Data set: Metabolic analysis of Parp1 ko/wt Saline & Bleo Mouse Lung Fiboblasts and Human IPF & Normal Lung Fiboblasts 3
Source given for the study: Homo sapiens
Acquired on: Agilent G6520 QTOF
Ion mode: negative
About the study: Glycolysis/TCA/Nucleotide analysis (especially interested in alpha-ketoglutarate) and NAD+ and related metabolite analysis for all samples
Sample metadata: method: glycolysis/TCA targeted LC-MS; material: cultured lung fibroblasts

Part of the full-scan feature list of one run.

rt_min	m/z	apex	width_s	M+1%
2.50	709.940	7.6e2	33	-
2.50	417.078	6.8e2	18	-
2.50	885.972	6.6e2	5	-
2.50	487.302	6.3e2	13	-
2.50	120.137	5.3e2	16	-
2.50	149.094	5.1e2	6	-
2.50	1010.020	4.9e2	49	-
2.52	768.529	8.7e2	7	-
2.52	117.927	8.6e2	11	-
2.52	329.095	7.8e2	10	-
2.52	92.928	7.6e2	48	-
2.52	262.059	7.3e2	33	-
2.52	274.050	6.9e2	6	-
2.53	1005.012	8.6e2	16	-
2.53	412.112	8.4e2	7	-
2.53	882.992	6.3e2	34	-
2.53	137.028	5.8e2	11	-
2.53	101.023	5.8e2	8	-
2.55	1006.976	7.3e2	33	-
2.55	94.925	5.9e2	16	-
2.55	265.007	5.8e2	8	-
2.55	246.054	5.5e2	17	-
2.55	195.032	5.4e2	16	-
2.57	1046.005	1.1e3	30	-
2.57	171.101	9.1e2	28	-
2.57	417.322	8.7e2	7	-
2.57	165.041	8.1e2	13	-
2.57	924.047	5.7e2	22	-
2.58	994.027	7.2e2	27	-
2.60	208.936	6.5e2	6	-
2.60	756.984	6.5e2	28	-
2.62	137.891	9.7e2	14	-
2.62	352.857	5.1e2	17	-
2.63	113.021	6.9e2	33	-
2.63	195.905	5.2e2	5	-
2.65	154.946	1.1e3	26	-
2.65	347.008	7.2e2	17	-
2.65	283.082	5.0e2	11	-
2.67	1034.989	8.9e2	172	-
2.67	311.166	6.9e2	21	-
2.67	293.175	5.4e2	8	-
2.67	402.307	5.0e2	7	-
2.68	340.991	6.0e2	10	-
2.70	305.022	7.7e2	10	-
2.70	1062.022	6.3e2	9	-
2.73	197.807	7.5e2	72	-
2.75	709.932	7.1e2	7	-
2.77	197.061	6.3e2	9	-
2.80	199.166	7.8e2	12	-
2.82	195.809	5.9e2	42	-
2.82	101.020	5.6e2	11	-
2.83	289.052	7.8e2	13	-
2.83	316.062	7.4e2	34	-
2.83	265.144	6.2e2	13	-
2.85	199.168	7.0e2	31	-
2.85	414.107	6.2e2	21	-
2.85	137.889	6.0e2	9	-
2.85	118.976	5.9e2	5	-
2.87	225.080	5.8e2	17	-
2.87	271.082	5.6e2	7	-
2.87	197.058	5.2e2	6	-
2.88	709.940	7.6e2	61	-
2.88	142.019	6.1e2	20	-
2.90	255.090	1.1e3	12	-
2.90	340.990	6.8e2	7	-
2.90	1006.982	5.1e2	7	-
2.92	417.075	8.0e2	8	-
2.93	1062.015	8.6e2	13	-
2.93	481.963	6.1e2	36	-
2.95	305.016	9.7e2	18	-
2.95	305.079	6.2e2	9	-
2.95	858.976	5.5e2	37	-
2.95	195.813	5.5e2	8	-
2.97	345.011	6.0e2	7	-
2.97	449.093	5.3e2	11	-
2.98	121.033	1.0e3	28	-
2.98	177.041	7.1e2	18	-
2.98	503.965	5.1e2	24	-
3.00	130.087	6.1e2	23	-
3.01	330.917	6.0e2	32	-
3.01	984.996	5.4e2	18	-
3.01	116.074	5.1e2	6	-
3.03	113.023	8.3e2	9	-
3.03	137.892	7.4e2	11	-
3.03	210.932	5.9e2	16	-
3.03	1010.020	4.9e2	53	-
3.05	269.248	9.9e2	13	-
3.06	593.971	5.6e2	7	-
3.08	258.920	8.7e2	18	-
3.10	211.065	6.1e2	38	-
3.10	340.988	5.6e2	9	-
3.11	158.124	5.2e2	34	-
3.13	287.053	8.2e2	11	-
3.13	994.029	7.9e2	42	-
3.13	345.007	6.4e2	9	-
3.13	413.231	6.4e2	7	-
3.13	1006.975	6.1e2	34	-
3.13	197.059	5.6e2	7	-
3.13	725.519	5.2e2	12	-
3.15	151.053	1.1e3	7	-
3.15	347.004	6.6e2	8	-
3.16	884.007	8.5e2	29	-
3.18	340.997	6.9e2	27	-
3.18	352.859	5.3e2	9	-
3.23	429.124	6.0e2	14	-
3.23	210.073	5.3e2	7	-
3.25	413.236	8.2e2	6	-
3.26	345.087	7.2e2	29	-
3.26	185.153	6.3e2	18	-
3.28	262.061	7.3e2	34	-
3.28	287.101	5.4e2	9	-
3.30	305.017	9.9e2	13	-
3.30	271.088	8.6e2	21	-
3.30	151.055	7.0e2	6	-
3.30	195.030	5.7e2	11	-
3.31	225.080	7.3e2	23	-
3.31	181.004	5.3e2	10	-
3.31	303.235	5.0e2	14	-
3.33	176.990	1.1e3	17	-
3.36	130.087	6.4e2	45	-
3.36	258.918	5.9e2	22	-
3.38	417.070	1.1e3	90	-
3.38	223.020	9.9e2	11	-
3.41	347.006	7.0e2	7	-
3.45	293.180	9.2e2	12	-
3.45	211.065	8.3e2	19	-
3.46	177.039	8.3e2	17	-
3.48	269.246	8.6e2	25	-
3.50	187.097	7.2e2	56	-
3.50	235.182	7.0e2	7	-
3.51	171.101	1.0e3	43	-
3.51	299.001	9.4e2	25	-
3.51	963.000	6.3e2	11	-
3.53	969.007	5.5e2	7	-
3.53	225.079	5.5e2	7	-
3.55	593.983	5.8e2	8	-
3.56	208.932	6.1e2	16	-
3.56	116.071	5.7e2	25	-
3.58	271.083	7.1e2	14	-
3.59	174.991	9.8e2	105	-
3.59	298.998	9.4e2	14	-
3.61	242.176	8.7e2	25	-
3.61	435.083	8.0e2	77	-
3.63	367.356	8.8e2	20	-
3.63	1036.067	6.2e2	40	-
3.63	339.196	5.6e2	17	-
3.63	858.971	5.1e2	7	-
3.66	325.181	8.8e2	13	-
3.66	250.143	5.4e2	4	-
3.68	345.086	6.7e2	22	-
3.71	225.081	6.5e2	22	-
3.71	138.019	5.0e2	54	-
3.73	305.248	7.2e2	26	-
3.74	968.996	7.6e2	23	-
3.76	1010.011	5.3e2	15	-
3.78	339.324	1.1e3	14	-
3.78	191.057	8.8e2	6	-
3.78	884.006	8.7e2	64	-
3.78	195.027	6.1e2	9	-
3.78	117.018	5.6e2	23	-
3.79	149.044	8.2e2	20	-
3.79	449.098	6.7e2	10	-
3.79	352.857	5.1e2	8	-
3.79	258.918	5.0e2	21	-
3.81	347.009	8.6e2	29	-
3.81	143.034	5.9e2	11	-
3.81	197.806	5.6e2	16	-
3.83	269.244	9.5e2	20	-
3.83	183.005	8.9e2	38	-
3.83	1006.979	6.0e2	35	-
3.83	247.183	5.2e2	11	-
3.84	305.020	9.5e2	22	-
3.84	311.167	9.4e2	37	-
3.84	428.129	8.2e2	22	-
3.86	858.976	6.2e2	128	-
3.86	297.152	6.1e2	20	-
3.89	191.054	6.4e2	7	-
3.91	305.016	1.1e3	32	-
3.91	428.126	9.5e2	19	-
3.91	387.011	6.7e2	24	-
3.91	242.216	5.5e2	18	-
3.93	271.087	1.0e3	30	-
3.93	177.038	9.3e2	41	-
3.93	249.974	5.6e2	24	-
3.96	313.040	1.0e3	56	-
3.96	274.054	6.7e2	11	-
3.96	191.058	5.9e2	8	-
3.96	197.058	5.1e2	10	-
3.98	299.000	9.2e2	9	-
3.98	312.301	7.8e2	8	-
3.98	192.957	5.1e2	30	-
3.99	132.900	9.5e2	61	-
3.99	94.925	5.2e2	12	-
3.99	924.041	5.1e2	17	-
4.01	417.073	7.8e2	8	-
4.03	113.022	9.9e2	53	-
4.03	286.102	5.9e2	14	-
4.04	151.053	1.1e3	12	-
4.04	469.945	8.3e2	28	-
4.04	297.277	7.0e2	14	-
4.04	211.065	6.0e2	19	-
4.04	345.008	5.6e2	7	-
4.06	211.068	8.5e2	15	-
4.06	158.082	6.6e2	54	-
4.08	191.053	7.5e2	18	-
4.08	181.007	6.7e2	9	-
4.09	999.003	8.3e2	8	-
4.09	179.056	8.1e2	20	-
4.09	709.934	5.9e2	12	-
4.09	983.260	5.8e2	9	-
4.09	181.003	5.5e2	10	-
4.11	176.989	9.5e2	15	-
4.11	286.273	8.2e2	20	-
4.11	593.977	6.8e2	30	-
4.11	340.991	6.3e2	19	-
4.13	305.016	1.1e3	13	-
4.13	897.013	8.8e2	16	-
4.13	305.249	8.2e2	13	-
4.13	495.338	7.7e2	8	-
4.13	1010.021	5.6e2	58	-
4.13	265.150	5.4e2	20	-
4.14	151.049	5.5e2	6	-
4.16	135.048	1.0e3	29	-
4.16	435.076	7.2e2	7	-
4.16	137.891	5.9e2	56	-
4.16	262.063	5.4e2	20	-
4.16	195.810	4.9e2	14	-
4.17	223.017	1.0e3	24	-
4.17	509.350	7.0e2	21	-
4.19	429.123	9.4e2	72	-
4.21	235.179	9.2e2	61	-
4.22	709.941	7.5e2	23	-
4.22	262.060	5.6e2	10	-
4.22	840.004	4.9e2	66	-
4.24	780.025	9.7e2	57	-
4.24	249.149	9.3e2	16	-
4.24	299.004	7.9e2	12	-
4.26	253.212	1.0e3	11	-
4.26	387.013	7.6e2	11	-
4.26	151.055	7.1e2	5	-
4.26	1006.988	6.1e2	4	-
4.26	152.932	5.4e2	16	-
4.27	828.985	6.6e2	20	-
4.27	316.060	6.5e2	29	-
4.27	481.964	6.3e2	36	-
4.27	345.008	5.6e2	18	-
4.29	150.933	1.0e3	39	-
4.29	282.252	6.9e2	18	-
4.29	449.098	5.3e2	7	-
4.31	435.083	9.3e2	65	-
4.31	208.934	8.2e2	7	-
4.31	347.091	5.1e2	11	-
4.32	897.018	9.1e2	33	-
4.32	250.042	6.3e2	15	-
4.32	265.144	6.1e2	12	-
4.34	245.184	8.8e2	14	-
4.34	417.071	8.5e2	18	-
4.34	183.003	8.3e2	9	-
4.34	305.246	6.9e2	22	-
4.34	469.942	6.5e2	15	-
4.34	387.019	5.9e2	4	-
4.34	935.962	5.7e2	8	-
4.34	265.009	5.0e2	9	-
4.36	313.042	6.4e2	9	-
4.36	867.002	5.0e2	9	-
4.37	345.090	6.3e2	6	-
4.41	152.931	8.3e2	27	-
4.41	303.232	6.3e2	52	-
4.41	960.984	5.0e2	27	-
4.42	223.020	7.2e2	23	-
4.42	387.011	5.9e2	4	-
4.42	142.021	5.5e2	27	-
4.42	181.005	5.3e2	10	-
4.44	593.979	7.1e2	58	-
4.44	211.064	5.8e2	7	-
4.44	187.097	5.0e2	9	-
4.46	299.002	8.7e2	20	-
4.46	174.990	6.7e2	17	-
4.46	884.013	5.5e2	9	-
4.47	199.167	8.3e2	14	-
4.47	293.175	5.7e2	19	-
4.49	176.989	9.7e2	25	-
4.52	198.067	6.6e2	9	-
4.52	435.087	6.2e2	6	-
4.54	262.060	5.8e2	17	-
4.56	279.229	5.6e2	9	-
4.57	225.077	6.9e2	21	-
4.57	325.014	5.7e2	6	-
4.59	250.038	6.6e2	7	-
4.59	192.956	5.3e2	9	-
4.59	983.224	5.1e2	7	-
4.61	181.006	6.5e2	6	-
4.61	201.038	5.8e2	20	-
4.61	116.074	5.0e2	20	-
4.62	286.101	5.5e2	13	-
4.62	197.805	4.9e2	17	-
4.64	258.918	6.2e2	17	-
4.66	305.015	8.3e2	14	-
4.66	198.064	7.0e2	10	-
4.66	265.145	6.4e2	10	-
4.67	780.022	1.1e3	26	-
4.67	242.175	8.3e2	60	-
4.67	828.988	8.2e2	52	-
4.67	303.235	6.5e2	8	-
4.67	1036.065	6.4e2	13	-
4.67	469.944	6.2e2	46	-
4.67	909.994	5.5e2	10	-
4.67	228.207	5.1e2	8	-
4.69	177.040	7.6e2	36	-
4.69	994.023	6.3e2	25	-
4.69	968.998	6.2e2	35	-
4.71	235.178	6.5e2	7	-
4.71	293.177	6.2e2	5	-
4.72	211.065	5.4e2	12	-
4.72	194.055	4.9e2	16	-
4.74	183.003	6.8e2	9	-
4.75	130.087	6.8e2	46	-
4.75	1006.973	6.2e2	30	-
4.75	195.029	5.5e2	8	-
4.77	228.202	6.9e2	18	-
4.79	380.985	5.6e2	19	-
4.80	345.015	5.5e2	10	-
4.82	239.127	6.3e2	13	-
4.85	316.064	6.9e2	26	-
4.87	250.038	6.0e2	11	-
4.89	709.937	8.8e2	22	-
4.89	286.105	6.5e2	7	-
4.90	305.247	8.4e2	63	-
4.90	481.962	6.4e2	29	-
4.90	195.033	5.8e2	24	-
4.90	882.998	5.8e2	14	-
4.90	345.008	5.4e2	10	-
4.90	984.990	5.2e2	11	-
4.90	725.514	5.2e2	6	-
4.92	269.243	1.1e3	31	-
4.92	195.809	6.2e2	29	-
4.92	187.098	5.4e2	11	-
4.94	158.083	6.2e2	29	-
4.95	210.932	6.7e2	22	-
4.97	1031.013	9.9e2	249	-
4.97	298.999	8.2e2	5	-
4.97	142.020	5.2e2	24	-
4.99	262.056	7.0e2	10	-
4.99	276.051	6.9e2	15	-
5.00	339.031	5.2e2	12	-
5.04	177.038	8.4e2	9	-
5.04	183.003	7.8e2	17	-
5.04	258.922	7.5e2	9	-
5.04	449.103	5.4e2	5	-
5.05	176.987	9.5e2	22	-
5.05	223.021	9.1e2	30	-
5.05	213.185	6.5e2	21	-
5.07	417.073	9.9e2	43	-
5.10	303.231	5.3e2	14	-
5.10	481.961	4.9e2	17	-
5.12	305.017	1.1e3	12	-
5.12	435.082	1.0e3	176	-
5.12	258.918	8.4e2	10	-
5.12	225.080	7.7e2	18	-
5.12	130.087	5.7e2	22	-
5.15	840.007	7.5e2	8	-
5.15	211.062	7.3e2	34	-
5.15	423.090	6.6e2	43	-
5.15	422.985	5.7e2	10	-
5.17	347.008	8.7e2	42	-
5.17	150.931	7.3e2	9	-
5.17	223.018	7.3e2	5	-
5.17	137.892	6.2e2	10	-
5.17	340.990	5.4e2	6	-
5.19	150.933	9.6e2	41	-
5.19	262.060	7.5e2	34	-
5.19	311.166	6.3e2	9	-
5.19	249.976	6.2e2	14	-
5.19	329.092	5.6e2	53	-
5.20	151.050	9.2e2	14	-
5.20	183.006	7.8e2	12	-
5.20	286.100	6.5e2	18	-
5.20	388.130	6.2e2	21	-
5.22	177.038	1.0e3	20	-
5.24	271.085	9.1e2	96	-
5.24	357.934	7.3e2	5	-
5.24	503.963	5.2e2	7	-
5.24	1010.016	5.0e2	22	-
5.25	249.971	5.6e2	23	-
5.25	339.033	5.3e2	9	-
5.27	279.229	5.7e2	10	-
5.27	242.216	5.2e2	9	-
5.29	176.990	8.0e2	22	-
5.30	299.002	1.1e3	50	-
5.30	299.257	6.4e2	8	-
5.30	286.106	6.0e2	6	-
5.32	417.068	7.2e2	7	-
5.34	1007.995	8.9e2	9	-
5.34	727.546	5.2e2	11	-
5.34	134.046	5.0e2	24	-
5.35	250.041	9.9e2	63	-
5.35	197.806	6.9e2	26	-
5.35	329.096	6.1e2	17	-
5.35	425.093	6.1e2	8	-
5.35	969.001	5.6e2	6	-
